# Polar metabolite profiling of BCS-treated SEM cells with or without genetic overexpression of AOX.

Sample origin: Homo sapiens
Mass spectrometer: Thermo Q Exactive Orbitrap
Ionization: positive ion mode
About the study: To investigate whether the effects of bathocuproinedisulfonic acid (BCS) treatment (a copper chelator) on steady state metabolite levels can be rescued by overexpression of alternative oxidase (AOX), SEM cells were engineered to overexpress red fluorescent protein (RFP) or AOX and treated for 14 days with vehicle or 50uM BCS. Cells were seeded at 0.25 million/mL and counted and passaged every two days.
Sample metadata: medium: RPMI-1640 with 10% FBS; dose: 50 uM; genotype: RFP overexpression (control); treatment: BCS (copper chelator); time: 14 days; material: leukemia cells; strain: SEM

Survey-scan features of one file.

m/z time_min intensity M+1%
385.271 1.69 7.2e5 24
577.515 1.71 9.3e5 52
790.551 1.74 8.0e6 43
904.583 1.74 7.3e6 51
627.529 1.74 5.6e6 44
902.386 1.74 2.8e6 53
887.555 1.74 2.4e6 61
885.358 1.74 2.4e6 49
838.548 1.74 1.6e6 44
812.537 1.74 1.6e6 45
788.536 1.74 1.3e6 44
836.532 1.74 1.3e6 58
840.563 1.74 1.3e6 49
902.567 1.74 1.1e6 52
869.363 1.74 1.0e6 65
762.519 1.74 1.0e6 45
605.547 1.74 9.7e5 36
625.513 1.74 7.6e5 40
814.552 1.74 7.0e5 48
750.532 1.76 3.2e6 45
674.278 1.76 1.9e6 34
538.518 1.76 1.6e6 43
663.449 1.76 1.1e6 45
654.327 1.76 9.2e5 30
748.516 1.76 7.8e5 58
520.507 1.76 7.6e5 -
680.472 1.76 7.6e5 36
691.305 1.76 6.4e5 -
676.293 1.76 6.2e5 -
86.950 1.76 6.1e5 -
768.543 1.78 1.1e7 50
724.521 1.78 5.0e6 47
391.282 1.78 4.6e6 27
766.528 1.78 4.4e6 56
740.517 1.78 1.1e6 43
778.565 1.78 1.0e6 37
793.548 1.78 8.7e5 -
87.622 1.78 6.6e5 -
808.577 1.81 3.2e7 49
834.594 1.81 7.0e6 47
836.604 1.81 6.9e6 53
806.562 1.81 6.9e6 52
752.548 1.81 5.6e6 46
744.548 1.81 4.9e6 48
766.564 1.81 4.6e6 45
794.560 1.81 2.3e6 52
792.581 1.81 2.2e6 42
796.575 1.81 2.1e6 59
856.574 1.81 2.0e6 46
149.023 1.81 1.9e6 11
830.563 1.81 1.7e6 49
858.589 1.81 1.6e6 61
89.841 1.81 1.6e6 -
118.064 1.81 1.3e6 -
860.604 1.81 1.1e6 48
742.532 1.81 9.3e5 41
90.177 1.81 7.8e5 -
89.953 1.81 7.4e5 -
702.534 1.81 7.0e5 -
824.608 1.81 5.9e5 55
700.564 1.81 5.6e5 -
466.173 1.81 5.5e5 -
760.575 1.83 8.1e7 46
786.592 1.83 4.8e7 48
810.592 1.83 3.7e7 46
732.547 1.83 2.7e7 45
788.606 1.83 2.5e7 46
782.560 1.83 2.4e7 51
758.559 1.83 2.4e7 51
784.575 1.83 1.2e7 43
746.563 1.83 1.0e7 35
338.340 1.83 7.7e6 19
706.530 1.83 6.7e6 42
832.578 1.83 5.7e6 53
794.597 1.83 4.9e6 50
105.033 1.83 4.9e6 16
768.580 1.83 4.9e6 46
772.575 1.83 4.7e6 46
780.544 1.83 4.1e6 49
84.508 1.83 4.0e6 -
474.007 1.83 3.9e6 19
184.073 1.83 3.8e6 7
730.532 1.83 3.5e6 45
796.612 1.83 3.2e6 46
718.567 1.83 3.0e6 44
756.543 1.83 2.6e6 54
744.584 1.83 2.3e6 46
87.399 1.83 2.3e6 -
718.531 1.83 2.2e6 42
675.667 1.83 2.1e6 45
84.620 1.83 1.7e6 -
704.516 1.83 1.7e6 43
716.552 1.83 1.4e6 44
81.394 1.83 1.4e6 -
800.607 1.83 1.2e6 47
780.580 1.83 1.2e6 52
86.951 1.83 1.2e6 -
354.334 1.83 1.2e6 39
446.990 1.83 1.2e6 -
84.284 1.83 1.1e6 -
87.510 1.83 1.1e6 -
854.558 1.83 1.1e6 65
754.527 1.83 1.0e6 55
124.999 1.83 9.6e5 -
822.593 1.83 9.1e5 34
804.545 1.83 9.0e5 61
312.325 1.83 8.9e5 -
716.516 1.83 7.7e5 64
81.505 1.83 5.9e5 -
84.396 1.83 5.9e5 -
392.252 1.83 5.6e5 -
163.075 1.86 4.6e7 10
393.284 1.86 2.9e7 21
343.152 1.86 1.9e7 21
376.257 1.86 1.2e7 23
442.035 1.86 9.9e6 15
734.562 1.86 9.6e6 43
774.591 1.86 4.1e6 47
746.600 1.86 3.8e6 42
434.310 1.86 3.6e6 27
352.319 1.86 2.9e6 32
399.248 1.86 1.8e6 17
401.204 1.86 1.6e6 24
336.324 1.86 1.6e6 -
77.038 1.86 1.4e6 -
470.066 1.86 1.4e6 -
475.085 1.86 1.3e6 25
720.546 1.86 1.2e6 48
87.623 1.86 1.1e6 -
772.611 1.86 9.2e5 64
692.550 1.86 8.9e5 40
84.507 1.86 7.5e5 -
728.552 1.86 6.3e5 -
502.039 1.86 6.2e5 -
690.534 1.86 6.0e5 -
87.734 1.86 5.9e5 -
275.112 1.86 5.7e5 -
360.178 1.88 1.0e7 22
352.158 1.88 2.4e6 -
321.240 1.88 6.1e5 -
412.387 1.88 5.7e5 -
370.329 1.88 5.7e5 -
368.313 1.88 5.6e5 -
149.059 1.91 2.4e8 0
315.121 1.91 1.0e8 20
332.147 1.91 7.8e7 19
150.062 1.91 2.5e7 4
105.033 1.91 1.2e7 7
118.065 1.91 6.3e6 8
311.184 1.91 4.1e6 16
441.124 1.91 1.3e6 30
329.003 1.91 9.9e5 -
373.173 1.91 9.6e5 31
171.137 1.91 7.8e5 -
397.176 1.91 5.5e5 -
701.551 1.93 2.2e6 48
731.600 1.93 1.1e6 41
453.367 1.93 1.0e6 -
327.006 1.93 8.6e5 -
689.551 1.93 8.0e5 -
717.583 1.93 7.9e5 -
708.538 1.93 6.3e5 -
703.567 1.95 2.4e7 47
813.676 1.95 1.7e6 57
218.138 1.95 1.7e6 -
862.616 1.95 1.6e6 69
337.103 1.95 1.4e6 -
78.174 1.95 1.3e6 -
358.366 1.95 1.0e6 -
78.285 1.95 5.8e5 -
293.195 1.95 5.7e5 -
239.127 1.98 5.4e6 14
675.534 1.98 1.1e6 47
191.164 1.98 9.1e5 -
211.169 1.98 6.7e5 -
228.195 2.00 1.1e7 13
309.226 2.00 1.8e6 17
192.138 2.00 1.1e6 -
165.054 2.00 8.8e5 -
158.153 2.00 8.0e5 -
193.158 2.00 6.9e5 -
378.985 2.00 6.3e5 -
264.078 2.03 4.6e6 14
254.211 2.03 1.6e6 19
214.180 2.03 1.5e6 -
272.221 2.03 1.4e6 20
178.122 2.03 1.4e6 -
296.130 2.03 8.8e5 24
299.231 2.03 8.3e5 -
787.657 2.03 5.8e5 -
335.104 2.05 1.4e7 18
160.042 2.05 1.1e7 6
176.070 2.05 4.5e6 11
524.369 2.05 3.3e6 27
217.106 2.05 1.4e6 -
522.354 2.05 9.9e5 32
242.174 2.05 9.7e5 -
295.210 2.05 9.6e5 16
356.012 2.05 7.6e5 -
352.130 2.05 6.4e5 -
815.690 2.05 5.7e5 -
251.184 2.08 3.5e6 12
211.096 2.08 1.9e6 -
357.086 2.08 9.3e5 -
163.132 2.08 8.6e5 -
496.338 2.10 2.0e6 25
250.062 2.10 9.0e5 -
240.195 2.10 6.1e5 -
473.081 2.10 6.1e5 27
216.195 2.13 2.7e6 11
237.169 2.15 1.2e6 -
476.304 2.15 8.7e5 -
309.125 2.15 6.3e5 -
226.179 2.18 7.3e7 14
244.190 2.18 4.6e7 14
198.185 2.18 3.5e6 14
180.174 2.18 2.7e6 11
266.172 2.18 2.6e6 -
302.242 2.18 1.9e6 14
208.169 2.18 1.8e6 16
287.232 2.18 1.4e6 14
163.148 2.18 9.4e5 -
432.277 2.18 8.8e5 -
181.158 2.18 8.1e5 -
289.247 2.18 8.0e5 -
227.164 2.18 6.6e5 -
228.158 2.20 7.2e6 13
193.143 2.20 1.8e6 -
243.206 2.20 7.7e5 -
236.046 2.20 7.5e5 -
459.066 2.23 1.0e7 24
388.252 2.23 1.1e6 19
343.293 2.23 6.2e5 21
344.226 2.25 1.6e6 -
135.101 2.25 1.2e6 -
212.164 2.28 1.2e7 13
230.174 2.28 5.5e6 12
184.169 2.28 7.9e5 -
166.159 2.28 7.5e5 -
516.007 2.28 5.8e5 25
300.200 2.30 3.8e6 12
222.031 2.30 3.2e6 11
283.174 2.30 2.2e6 -
427.093 2.30 1.2e6 -
190.118 2.30 1.0e6 -
239.148 2.33 2.2e7 11
192.159 2.33 1.5e7 10
198.148 2.33 5.5e6 11
256.175 2.33 5.4e6 11
445.050 2.33 2.7e6 21
216.159 2.33 1.8e6 -
240.159 2.33 8.9e5 -
365.006 2.33 8.1e5 -
196.096 2.33 7.4e5 -
521.082 2.35 3.7e6 30
431.034 2.35 9.4e5 20
133.086 2.35 6.3e5 -
195.122 2.38 9.5e6 9
212.149 2.38 6.0e5 -
114.091 2.48 3.2e6 7
138.091 2.63 1.6e6 8
172.133 2.63 9.3e5 11
151.096 2.73 4.0e6 7
168.123 2.73 1.1e6 7
522.085 2.88 6.4e5 -
304.298 2.91 1.0e6 21
166.097 2.93 6.2e5 10
144.982 2.98 7.1e5 -
158.117 3.03 6.7e5 9
248.077 3.03 5.5e5 11
123.055 3.06 3.7e6 7
417.019 3.11 1.6e6 19
498.878 3.23 6.2e5 19
170.117 3.28 9.7e5 11
171.112 3.31 1.6e6 -
482.903 3.33 1.5e6 18
910.843 3.38 7.0e5 43
252.108 3.46 6.2e5 13
878.868 3.48 2.6e6 39
311.072 3.48 1.4e6 12
289.091 3.51 1.3e7 13
127.039 3.51 8.7e6 7
466.905 3.53 3.5e6 16
185.092 3.53 2.2e6 9
873.913 3.58 1.6e6 38
450.931 3.60 1.0e7 17
170.081 3.60 3.3e6 7
478.951 3.63 9.7e5 -
846.895 3.65 6.0e5 36
477.948 3.73 5.5e6 -
232.153 3.73 2.1e6 -
479.943 3.73 8.9e5 18
199.026 3.92 1.3e6 11
445.975 4.04 9.1e7 19
410.938 4.04 1.3e6 15
180.086 4.04 1.1e6 7
257.076 4.04 7.7e5 -
136.061 4.41 4.6e7 0
137.065 4.41 2.6e6 2
137.058 4.41 8.9e5 4
220.117 4.53 3.1e6 -
114.066 4.61 2.2e6 4
117.085 4.65 1.5e6 -
289.054 4.65 9.4e5 14
281.098 4.70 6.4e5 11
187.180 4.70 5.8e5 9
88.075 4.97 1.3e6 5
128.101 5.07 8.5e5 -
120.080 5.09 4.2e6 1
176.113 5.12 2.2e7 -
129.104 5.12 1.1e7 -
166.086 5.12 1.0e7 10
175.110 5.12 1.7e6 -
130.159 5.26 2.2e6 9
158.117 5.34 4.6e6 -
140.107 5.34 7.8e5 8
413.975 5.36 1.2e6 13
413.981 5.41 1.2e6 12
418.959 5.44 9.1e6 16
814.927 5.44 6.7e6 33
417.002 5.48 1.8e6 -
86.096 5.53 1.3e6 -
414.003 5.56 1.4e8 18
809.971 5.56 1.0e7 34
378.966 5.56 1.6e6 -
139.119 5.63 1.8e7 -
353.115 5.63 5.0e6 17
394.014 5.63 5.8e5 19
144.982 5.66 9.6e5 -
364.987 5.68 1.5e6 17
168.011 5.70 2.1e6 7
351.008 5.70 1.2e6 -
367.003 5.70 8.0e5 18
139.119 5.73 2.2e7 -
86.096 5.73 6.1e6 -
158.117 5.73 4.5e6 8
418.959 5.75 4.8e6 15
335.014 5.75 6.4e5 -
127.061 5.78 3.0e7 4
212.095 5.78 5.6e6 7
434.933 5.78 1.1e6 16
228.195 5.80 9.5e5 -
226.180 5.83 6.5e5 -
239.138 5.83 6.1e5 -
112.050 5.85 1.6e6 4
266.088 5.85 7.6e5 11
204.122 5.88 4.4e6 9
136.061 5.88 1.4e6 6
336.022 5.90 9.7e5 -
319.019 5.93 2.2e6 13
192.050 5.93 2.1e6 8
86.096 5.95 1.1e7 -
337.030 5.95 7.3e6 14
171.112 6.00 1.9e6 -
118.086 6.05 3.3e7 6
148.060 6.05 8.6e5 8
92.110 6.07 7.9e6 -
138.115 6.07 1.2e6 -
132.102 6.10 4.3e7 7
139.119 6.10 3.5e7 0
86.096 6.10 1.3e7 5
92.110 6.15 7.3e6 -
133.072 6.15 9.3e5 -
138.048 6.17 6.9e5 -
233.076 6.20 1.0e6 -
156.072 6.22 8.0e6 -
150.058 6.22 2.8e6 -
130.159 6.22 1.7e6 -
102.055 6.32 1.5e6 4
100.112 6.37 6.4e5 -
188.070 6.39 6.2e6 11
156.072 6.42 3.0e7 -
150.058 6.42 1.2e7 6
205.097 6.42 5.4e6 12
133.031 6.42 4.5e6 6
109.063 6.42 1.5e6 -
158.067 6.42 1.4e6 -
104.053 6.42 6.7e5 -
138.048 6.44 9.9e6 -
155.068 6.44 1.4e6 -
171.112 6.67 1.7e6 -
152.056 6.72 5.1e6 -
113.107 6.79 1.2e6 6
174.039 6.79 7.4e5 4
102.127 6.82 6.3e5 6
161.164 6.82 5.7e5 9
104.070 6.87 7.1e5 5
232.042 6.92 6.8e5 8
120.065 6.95 1.4e6 -
158.154 6.95 1.1e6 10
173.201 7.02 8.8e5 12
129.102 7.05 2.4e6 7
120.065 7.05 1.8e6 4
203.139 7.05 5.9e5 9
124.100 7.08 1.0e6 -
165.051 7.08 6.6e5 4
234.076 7.13 6.5e5 9
388.985 7.15 2.5e6 15
171.112 7.15 1.5e6 -
404.959 7.15 7.4e5 16
